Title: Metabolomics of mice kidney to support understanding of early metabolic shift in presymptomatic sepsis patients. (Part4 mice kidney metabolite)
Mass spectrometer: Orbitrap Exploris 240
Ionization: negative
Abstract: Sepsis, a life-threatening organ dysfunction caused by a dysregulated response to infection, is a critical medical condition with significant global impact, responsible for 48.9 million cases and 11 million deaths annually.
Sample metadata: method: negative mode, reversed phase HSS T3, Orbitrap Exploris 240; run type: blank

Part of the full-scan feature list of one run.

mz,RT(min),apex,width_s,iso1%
165.933,8.04,4.9e4,14,-
257.919,8.04,3.7e4,50,-
195.855,8.04,3.0e4,10,-
325.833,8.04,2.8e4,5,-
724.702,8.05,6.3e4,55,-
520.910,8.05,5.2e4,89,-
544.819,8.05,3.8e4,26,-
92.920,8.05,3.6e4,20,-
690.750,8.05,3.3e4,5,-
793.691,8.05,3.1e4,3,-
455.786,8.05,2.5e4,5,-
473.836,8.06,4.8e4,96,-
660.709,8.06,3.5e4,18,-
644.850,8.06,3.4e4,15,-
517.778,8.06,2.3e4,5,-
451.808,8.08,4.2e4,26,-
271.929,8.09,7.2e4,29,-
484.834,8.09,5.4e4,36,-
140.919,8.09,4.7e4,61,-
393.894,8.09,4.0e4,43,-
380.922,8.09,3.5e4,16,-
294.880,8.09,3.1e4,9,-
744.784,8.09,3.1e4,9,-
650.867,8.09,3.0e4,11,-
292.869,8.09,3.0e4,8,-
181.907,8.09,2.5e4,4,-
426.172,8.09,2.3e4,7,-
398.141,8.10,5.0e4,28,-
185.911,8.10,3.9e4,12,-
654.720,8.10,2.9e4,7,-
248.080,8.10,2.5e4,7,-
235.827,8.11,8.8e4,20,-
362.049,8.11,8.7e4,3,-
382.012,8.11,7.7e4,3,-
219.833,8.11,7.3e4,5,-
198.864,8.11,5.1e4,8,-
285.853,8.11,4.5e4,68,-
248.805,8.11,3.9e4,4,-
155.907,8.11,3.2e4,7,-
334.907,8.11,2.6e4,5,-
